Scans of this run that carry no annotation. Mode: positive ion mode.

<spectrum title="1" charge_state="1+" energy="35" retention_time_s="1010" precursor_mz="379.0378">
<m_z>310.0085 310.9595</m_z>
<i>0.302 1.000</i>
</spectrum>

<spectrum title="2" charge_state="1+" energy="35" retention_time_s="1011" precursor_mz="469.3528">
<m_z>147.1234 223.2809 235.2742 249.1464 285.2750 320.1395 338.1783 352.3937 364.1028 366.0538 397.3335 404.7201 420.7358 423.2608 425.2887 432.8431 451.1013 451.9960</m_z>
<i>0.187 0.157 0.561 0.247 0.109 0.143 0.293 0.402 0.189 0.245 0.135 0.133 0.173 0.712 0.424 0.269 1.000 0.131</i>
</spectrum>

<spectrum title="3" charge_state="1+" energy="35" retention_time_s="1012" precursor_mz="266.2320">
<m_z>167.0593 173.9640 175.1088 201.9391 222.2592 223.1501 224.9450 238.0013 248.0521 249.0659 250.0982 251.0457</m_z>
<i>0.063 0.047 0.048 0.505 0.059 0.060 0.037 1.000 0.408 0.089 0.089 0.161</i>
</spectrum>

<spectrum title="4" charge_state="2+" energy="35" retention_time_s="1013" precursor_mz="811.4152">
<m_z>666.1834 680.1695 680.9659 722.8081 727.9753 736.7252 737.5206 788.2191 789.0367 793.5527 801.9134 1065.4833 1066.4852 1164.4910 1165.5621 1166.5984 1221.4716 1222.5272</m_z>
<i>0.117 0.414 0.111 0.123 0.061 1.000 0.177 0.195 0.073 0.105 0.042 0.051 0.084 0.115 0.157 0.052 0.040 0.072</i>
</spectrum>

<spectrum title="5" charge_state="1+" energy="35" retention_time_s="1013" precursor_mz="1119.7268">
<m_z>671.3422 828.3141 892.7230 957.6296 1076.0906</m_z>
<i>1.000 0.747 0.987 0.623 0.201</i>
</spectrum>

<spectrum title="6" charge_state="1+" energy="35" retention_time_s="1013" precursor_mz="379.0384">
<m_z>309.9636 311.0364</m_z>
<i>0.310 1.000</i>
</spectrum>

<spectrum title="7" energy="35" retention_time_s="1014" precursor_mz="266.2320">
<m_z>166.0457 167.1942 174.0801 175.0162 202.0872 203.0751 225.0320 237.9674 238.9550 248.1698 249.0934 251.0142</m_z>
<i>0.102 0.062 0.067 0.036 0.478 0.035 0.039 1.000 0.048 0.470 0.259 0.207</i>
</spectrum>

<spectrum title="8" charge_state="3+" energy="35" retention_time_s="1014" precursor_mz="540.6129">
<m_z>229.9104 343.3170 350.9849 386.0852 426.0743 446.6199 491.2679 506.9028 507.5994 515.7581 522.2567 523.1762 530.9714 671.7593 692.2762 736.2153 736.8981 1421.2723</m_z>
<i>0.100 0.107 0.107 0.082 0.165 0.118 0.167 0.129 0.111 0.137 0.430 0.114 0.169 0.324 0.165 1.000 0.138 0.084</i>
</spectrum>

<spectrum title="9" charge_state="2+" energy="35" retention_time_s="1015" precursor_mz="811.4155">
<m_z>665.9322 666.5342 680.2224 680.9377 722.9982 728.5336 736.7540 737.4598 788.4610 793.2419 794.0065 801.7930 1065.5060 1066.5116 1164.5507 1165.5780 1166.5862 1222.5618</m_z>
<i>0.080 0.109 0.593 0.148 0.198 0.051 1.000 0.324 0.234 0.051 0.057 0.042 0.048 0.085 0.076 0.180 0.061 0.082</i>
</spectrum>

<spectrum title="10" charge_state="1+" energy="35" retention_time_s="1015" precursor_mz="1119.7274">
<m_z>672.5646 795.5790 851.4019 957.2437 1072.8030 1086.8030 1092.2634 1101.8445 1105.6887</m_z>
<i>0.099 0.052 0.093 0.067 0.102 0.310 1.000 0.071 0.240</i>
</spectrum>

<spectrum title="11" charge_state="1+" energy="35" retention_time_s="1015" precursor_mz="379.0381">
<m_z>310.0358 310.9796</m_z>
<i>0.368 1.000</i>
</spectrum>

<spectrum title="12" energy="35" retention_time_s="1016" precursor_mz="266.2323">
<m_z>138.0729 166.1300 167.1670 174.1291 202.0400 203.0679 225.2582 238.0475 239.0287 248.1041 249.1770 250.1838 251.0703</m_z>
<i>0.036 0.165 0.068 0.057 0.608 0.043 0.034 1.000 0.038 0.252 0.166 0.105 0.174</i>
</spectrum>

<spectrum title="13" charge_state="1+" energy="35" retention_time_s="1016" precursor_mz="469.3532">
<m_z>259.0948 283.2152 305.0051 308.2004 311.9932 349.2960 364.6625 371.8866 379.1450 407.2945 411.3625 420.6987 423.1124 424.9398 427.9482 433.2523 436.8765 451.9533</m_z>
<i>0.811 1.000 0.599 0.372 0.672 0.388 0.624 0.418 0.354 0.612 0.728 0.497 0.516 0.985 0.419 0.460 0.738 0.573</i>
</spectrum>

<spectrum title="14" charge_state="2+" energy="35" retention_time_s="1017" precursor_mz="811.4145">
<m_z>665.7888 666.4772 680.1014 680.9348 722.7523 736.6550 737.4704 787.7857 788.5962 793.7975 801.7580 994.3965 1065.4771 1066.4723 1164.5039 1165.5400 1221.5554 1222.5249</m_z>
<i>0.051 0.083 0.500 0.097 0.123 1.000 0.195 0.062 0.160 0.083 0.041 0.033 0.048 0.053 0.158 0.132 0.062 0.047</i>
</spectrum>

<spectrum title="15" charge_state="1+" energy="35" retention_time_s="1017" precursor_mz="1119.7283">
<m_z>563.9816 893.5720 914.8817 926.0861 1089.6790 1091.1379 1091.9028 1101.6868</m_z>
<i>0.084 0.601 0.497 1.000 0.975 0.100 0.365 0.597</i>
</spectrum>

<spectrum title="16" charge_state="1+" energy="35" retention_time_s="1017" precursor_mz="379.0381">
<m_z>309.9680 310.9678</m_z>
<i>0.323 1.000</i>
</spectrum>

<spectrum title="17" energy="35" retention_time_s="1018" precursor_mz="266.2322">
<m_z>166.1258 167.1100 173.9059 202.0726 203.1009 220.1928 237.9688 239.0275 248.2535 249.1974 250.1706 250.9801</m_z>
<i>0.077 0.076 0.051 0.452 0.038 0.049 1.000 0.051 0.106 0.167 0.031 0.126</i>
</spectrum>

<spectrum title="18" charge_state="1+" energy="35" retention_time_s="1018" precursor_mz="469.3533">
<m_z>267.0984 270.2416 270.8826 305.0238 307.2030 315.1182 320.1374 343.4032 379.2478 382.0728 412.7311 423.1663 426.1314 428.0664 451.0721 452.2928 459.9345 461.2268</m_z>
<i>0.137 0.347 0.180 0.233 0.173 0.257 0.184 0.218 0.345 0.204 0.255 0.413 0.312 0.186 0.271 1.000 0.576 0.290</i>
</spectrum>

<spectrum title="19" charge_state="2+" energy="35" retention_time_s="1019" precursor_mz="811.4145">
<m_z>666.1215 666.8158 680.1463 680.9783 722.6664 728.5078 736.6346 737.4528 788.1611 793.2028 794.0237 1065.4932 1066.5035 1164.5946 1165.5645 1166.6222 1221.4246 1222.6902</m_z>
<i>0.133 0.044 0.427 0.113 0.138 0.066 1.000 0.232 0.206 0.059 0.068 0.074 0.046 0.107 0.131 0.052 0.050 0.054</i>
</spectrum>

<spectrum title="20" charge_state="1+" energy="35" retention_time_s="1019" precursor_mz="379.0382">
<m_z>310.0360 310.9572</m_z>
<i>0.400 1.000</i>
</spectrum>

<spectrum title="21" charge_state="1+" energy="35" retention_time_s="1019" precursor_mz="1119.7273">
<m_z>552.3239 588.3381 721.8473 844.6315 877.4810 1023.0374 1088.1525</m_z>
<i>0.181 0.592 1.000 0.431 0.337 0.242 0.622</i>
</spectrum>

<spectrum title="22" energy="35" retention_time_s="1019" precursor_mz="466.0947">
<m_z>207.0907 288.1201 308.1805 315.0758 319.1989 340.2448 368.7716 371.7235 377.1557 386.2430 421.2486 421.9879 425.1158 434.1038 447.9822 449.0574 457.2478 457.8850</m_z>
<i>0.219 0.041 0.054 0.037 0.040 0.044 1.000 0.069 0.052 0.061 0.056 0.039 0.105 0.738 0.182 0.108 0.040 0.096</i>
</spectrum>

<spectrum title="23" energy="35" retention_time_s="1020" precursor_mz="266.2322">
<m_z>166.0442 167.0663 174.1545 202.0243 203.1366 223.0286 237.9947 248.1682 249.2602 250.1674 251.1526</m_z>
<i>0.082 0.089 0.110 0.629 0.041 0.065 1.000 0.106 0.120 0.083 0.185</i>
</spectrum>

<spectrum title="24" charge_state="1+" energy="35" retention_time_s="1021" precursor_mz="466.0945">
<m_z>189.1526 207.2028 232.0647 308.0581 340.1270 351.2901 368.9168 370.2689 384.1725 391.1480 408.1628 421.1339 425.0437 434.0498 442.5358 444.0024 447.2980 456.2208</m_z>
<i>0.048 0.066 0.034 0.090 0.063 0.089 0.880 0.037 0.034 0.155 0.037 0.034 0.092 1.000 0.049 0.031 0.101 0.116</i>
</spectrum>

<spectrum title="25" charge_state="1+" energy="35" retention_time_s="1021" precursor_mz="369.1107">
<m_z>130.1689 207.0612</m_z>
<i>0.041 1.000</i>
</spectrum>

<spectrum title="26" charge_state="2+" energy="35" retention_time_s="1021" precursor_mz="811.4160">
<m_z>666.0984 680.0892 680.9872 723.0065 727.8729 736.3290 737.0541 788.2005 789.0424 793.0982 794.0458 801.7867 1065.4827 1066.5524 1164.4874 1165.5725 1221.5283 1222.6146</m_z>
<i>0.154 0.603 0.124 0.156 0.050 0.604 1.000 0.226 0.057 0.065 0.070 0.077 0.068 0.062 0.157 0.150 0.069 0.067</i>
</spectrum>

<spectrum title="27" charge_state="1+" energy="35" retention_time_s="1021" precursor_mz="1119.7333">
<m_z>895.8040 1078.7217</m_z>
<i>0.754 1.000</i>
</spectrum>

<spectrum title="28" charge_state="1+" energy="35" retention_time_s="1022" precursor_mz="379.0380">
<m_z>310.0343 310.9726</m_z>
<i>0.385 1.000</i>
</spectrum>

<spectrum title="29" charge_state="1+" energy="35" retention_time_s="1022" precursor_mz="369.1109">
<m_z>207.0581</m_z>
<i>1.000</i>
</spectrum>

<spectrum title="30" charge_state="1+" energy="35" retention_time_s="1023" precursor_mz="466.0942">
<m_z>203.0976 205.1554 207.1807 307.9449 361.1242 362.9805 368.3853 368.9911 390.2118 433.9927 447.7533</m_z>
<i>0.038 0.069 0.164 0.104 0.033 0.047 0.128 1.000 0.119 0.771 0.050</i>
</spectrum>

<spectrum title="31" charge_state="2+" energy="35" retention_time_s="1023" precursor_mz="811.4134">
<m_z>666.1495 680.1208 680.8994 722.6959 727.6905 736.6172 737.4658 788.1969 793.5923 802.1104 994.4412 995.5264 1065.4508 1066.4288 1164.5081 1165.5193 1221.5527 1222.5474</m_z>
<i>0.127 0.508 0.077 0.127 0.061 1.000 0.228 0.182 0.079 0.055 0.037 0.035 0.068 0.045 0.173 0.107 0.059 0.078</i>
</spectrum>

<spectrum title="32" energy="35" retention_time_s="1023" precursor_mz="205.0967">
<m_z>188.0682</m_z>
<i>1.000</i>
</spectrum>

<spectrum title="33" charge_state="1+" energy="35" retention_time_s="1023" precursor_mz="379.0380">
<m_z>310.0441 310.9781</m_z>
<i>0.370 1.000</i>
</spectrum>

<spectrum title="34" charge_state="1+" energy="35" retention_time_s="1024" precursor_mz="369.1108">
<m_z>207.0814</m_z>
<i>1.000</i>
</spectrum>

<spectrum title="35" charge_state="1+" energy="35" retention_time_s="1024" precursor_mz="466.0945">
<m_z>166.1223 207.0986 300.9811 333.3780 368.8655 390.0656 391.0268 424.8553 433.9199 448.1221 448.8868</m_z>
<i>0.041 0.130 0.034 0.042 1.000 0.041 0.063 0.033 0.311 0.172 0.101</i>
</spectrum>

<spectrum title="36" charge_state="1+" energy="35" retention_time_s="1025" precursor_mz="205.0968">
<m_z>188.0571</m_z>
<i>1.000</i>
</spectrum>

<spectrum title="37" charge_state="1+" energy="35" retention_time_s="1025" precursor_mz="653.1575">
<m_z>343.1280 411.0664 440.2179 441.2347 449.3658 463.8189 464.8008 470.0898 487.3251 489.3025 507.3902 572.6357 573.2565 606.6577 607.4142 634.3026 635.0712 636.3536</m_z>
<i>0.071 0.035 0.175 0.099 0.061 0.131 0.060 0.062 0.059 0.073 0.035 0.164 0.079 0.045 1.000 0.076 0.035 0.116</i>
</spectrum>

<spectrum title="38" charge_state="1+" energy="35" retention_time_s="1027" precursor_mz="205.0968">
<m_z>188.0816</m_z>
<i>1.000</i>
</spectrum>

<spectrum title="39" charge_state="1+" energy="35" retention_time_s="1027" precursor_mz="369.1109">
<m_z>207.1022</m_z>
<i>1.000</i>
</spectrum>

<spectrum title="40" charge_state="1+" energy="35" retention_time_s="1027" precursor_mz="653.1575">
<m_z>299.2363 301.2755 303.1180 368.7505 369.3507 382.3335 393.1046 411.1069 413.3495 465.1761 487.0571 490.3843 572.6414 607.3142 608.2931 621.1682 631.7175 634.4645</m_z>
<i>0.042 0.052 0.123 0.084 0.051 0.066 0.032 0.045 0.113 0.032 0.035 0.035 0.241 1.000 0.052 0.048 0.140 0.131</i>
</spectrum>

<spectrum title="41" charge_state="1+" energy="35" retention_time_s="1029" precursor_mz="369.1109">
<m_z>207.0787</m_z>
<i>1.000</i>
</spectrum>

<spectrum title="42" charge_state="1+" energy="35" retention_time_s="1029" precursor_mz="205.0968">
<m_z>188.1283</m_z>
<i>1.000</i>
</spectrum>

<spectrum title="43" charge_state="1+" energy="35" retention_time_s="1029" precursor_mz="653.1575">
<m_z>205.1140 206.7587 302.7590 343.2831 381.2893 395.3708 408.1934 410.6816 441.3294 472.9571 554.8392 572.6740 607.2514 620.9295 625.9680 634.5184 635.2757 636.4521</m_z>
<i>0.076 0.056 0.084 0.051 0.152 0.109 0.115 0.099 0.188 0.111 0.041 0.494 1.000 0.222 0.051 0.129 0.113 0.092</i>
</spectrum>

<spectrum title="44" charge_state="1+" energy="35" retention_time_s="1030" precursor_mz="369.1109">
<m_z>130.1716 174.1630 207.0950</m_z>
<i>0.041 0.031 1.000</i>
</spectrum>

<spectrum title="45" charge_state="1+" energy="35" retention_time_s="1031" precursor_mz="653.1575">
<m_z>205.1949 368.7122 409.2506 411.1736 440.4027 448.9422 473.1909 487.0510 607.4070 620.0933 625.3058</m_z>
<i>0.075 0.036 0.076 0.030 0.098 0.060 0.114 0.087 1.000 0.032 0.077</i>
</spectrum>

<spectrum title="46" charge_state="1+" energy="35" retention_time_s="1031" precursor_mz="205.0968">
<m_z>188.1152</m_z>
<i>1.000</i>
</spectrum>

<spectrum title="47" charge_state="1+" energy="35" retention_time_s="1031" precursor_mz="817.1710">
<m_z>345.1248 348.9400 440.0231 479.0345 549.2272 581.8481 587.1540 616.3120 625.2812 675.6621 679.6844 686.8832 729.3296 742.2845 743.2600 780.5204 795.1562 808.8906</m_z>
<i>0.125 0.091 0.090 0.135 0.069 0.157 0.065 0.358 0.130 0.370 0.507 1.000 0.122 0.234 0.941 0.063 0.245 0.094</i>
</spectrum>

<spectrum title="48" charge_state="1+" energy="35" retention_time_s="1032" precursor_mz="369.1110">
<m_z>130.0926 207.0697</m_z>
<i>0.041 1.000</i>
</spectrum>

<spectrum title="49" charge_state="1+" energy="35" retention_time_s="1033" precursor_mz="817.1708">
<m_z>347.2963 408.1680 442.8845 483.3231 485.7906 507.1273 534.0403 538.4351 606.2053 643.8818 681.4537 729.3010 742.5244 743.3831 780.5223 794.7312 800.4860 808.5925</m_z>
<i>0.204 0.351 0.542 0.222 0.181 0.247 0.212 0.640 0.211 0.312 0.320 0.609 0.342 1.000 0.582 0.430 0.183 0.582</i>
</spectrum>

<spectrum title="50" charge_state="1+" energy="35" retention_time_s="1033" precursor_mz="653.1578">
<m_z>194.9601 205.1871 366.3422 367.1409 393.1934 407.1204 408.3254 417.0007 423.4393 435.0286 440.3189 441.0148 488.8961 572.1917 607.1202 621.3387 635.4168</m_z>
<i>0.041 0.043 0.030 0.055 0.051 0.035 0.112 0.070 0.033 0.102 0.130 0.037 0.068 0.120 1.000 0.127 0.032</i>
</spectrum>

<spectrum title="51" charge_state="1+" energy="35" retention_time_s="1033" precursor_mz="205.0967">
<m_z>188.0921</m_z>
<i>1.000</i>
</spectrum>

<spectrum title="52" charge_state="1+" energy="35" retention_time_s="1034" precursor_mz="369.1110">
<m_z>207.0584</m_z>
<i>1.000</i>
</spectrum>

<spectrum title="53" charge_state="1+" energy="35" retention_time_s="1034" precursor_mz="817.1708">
<m_z>318.0137 538.5206 574.3589 584.4224 592.2592 609.7088 659.2158 672.8911 679.4467 686.7772 701.2725 729.4240 734.7703 743.6008 744.9810 776.9413 791.5180 800.3065</m_z>
<i>0.184 0.063 0.167 0.131 0.150 0.158 0.046 1.000 0.035 0.539 0.198 0.272 0.125 0.751 0.248 0.338 0.062 0.092</i>
</spectrum>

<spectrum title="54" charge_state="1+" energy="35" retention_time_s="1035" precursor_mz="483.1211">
<m_z>216.0878 291.2251 320.1238 322.9037 332.0428 368.4069 407.9468 426.4611 441.7932 447.0251 453.2779 464.1859 465.2999 466.3719 475.0274</m_z>
<i>0.041 0.034 0.100 0.106 0.059 0.043 0.179 0.248 0.081 0.077 0.084 0.034 1.000 0.177 0.226</i>
</spectrum>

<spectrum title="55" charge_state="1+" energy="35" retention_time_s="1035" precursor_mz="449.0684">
<m_z>162.1825 173.0354 189.1661 195.1971 207.0315 236.1099 274.0491 284.2298 299.3393 302.0172 307.9849 317.0987 333.2865 368.9720 407.0790 413.2458 430.1278 431.2902</m_z>
<i>0.059 0.046 0.117 0.183 1.000 0.084 0.076 0.059 0.067 0.096 0.057 0.044 0.057 0.486 0.063 0.083 0.048 0.122</i>
</spectrum>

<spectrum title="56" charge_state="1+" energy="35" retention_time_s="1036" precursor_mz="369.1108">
<m_z>130.1492 207.0667</m_z>
<i>0.040 1.000</i>
</spectrum>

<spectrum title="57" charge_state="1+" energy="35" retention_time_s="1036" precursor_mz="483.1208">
<m_z>179.0906 205.1765 251.0000 283.1913 320.0703 321.0756 337.1632 355.1144 369.0892 376.8976 423.7859 432.6731 449.2088 455.1531 463.6554 465.4283 466.2262 470.8947</m_z>
<i>0.047 0.068 0.044 0.087 0.119 0.297 0.041 0.180 0.055 0.046 0.162 0.094 0.067 0.091 0.040 1.000 0.058 0.121</i>
</spectrum>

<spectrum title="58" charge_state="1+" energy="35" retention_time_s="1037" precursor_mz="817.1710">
<m_z>587.0760 651.6685 677.8950 679.0655 686.1624 686.9158 729.4306 734.6383 742.1882 743.5187 754.2903 755.8071 762.6826 771.2565 773.1472 785.2057 798.8187 800.3419</m_z>
<i>0.181 0.129 0.514 0.185 0.578 1.000 0.326 0.387 0.193 0.873 0.119 0.649 0.428 0.143 0.521 0.282 0.233 0.264</i>
</spectrum>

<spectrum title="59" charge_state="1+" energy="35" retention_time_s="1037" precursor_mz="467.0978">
<m_z>201.1202 219.2310 344.9844 345.9361 369.1362 369.9854 378.0741 391.3778 417.0215 421.0897 423.3833 431.2199 444.2768 448.0919 449.1743 450.1861 456.8507 457.7896</m_z>
<i>0.931 0.493 0.461 0.749 0.475 0.981 0.699 0.502 0.583 0.324 0.334 0.276 0.345 0.286 1.000 0.261 0.637 0.452</i>
</spectrum>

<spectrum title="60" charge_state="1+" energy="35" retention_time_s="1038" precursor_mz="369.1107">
<m_z>207.0854</m_z>
<i>1.000</i>
</spectrum>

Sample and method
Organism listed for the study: Brassica oleracea var. capitata
Instrument: LTQ-FT (Thermo Fisher Scientific)
Run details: organism: Brassica oleracea var. capitata; cultivar: Hatukoi; tissue: leaf
Project: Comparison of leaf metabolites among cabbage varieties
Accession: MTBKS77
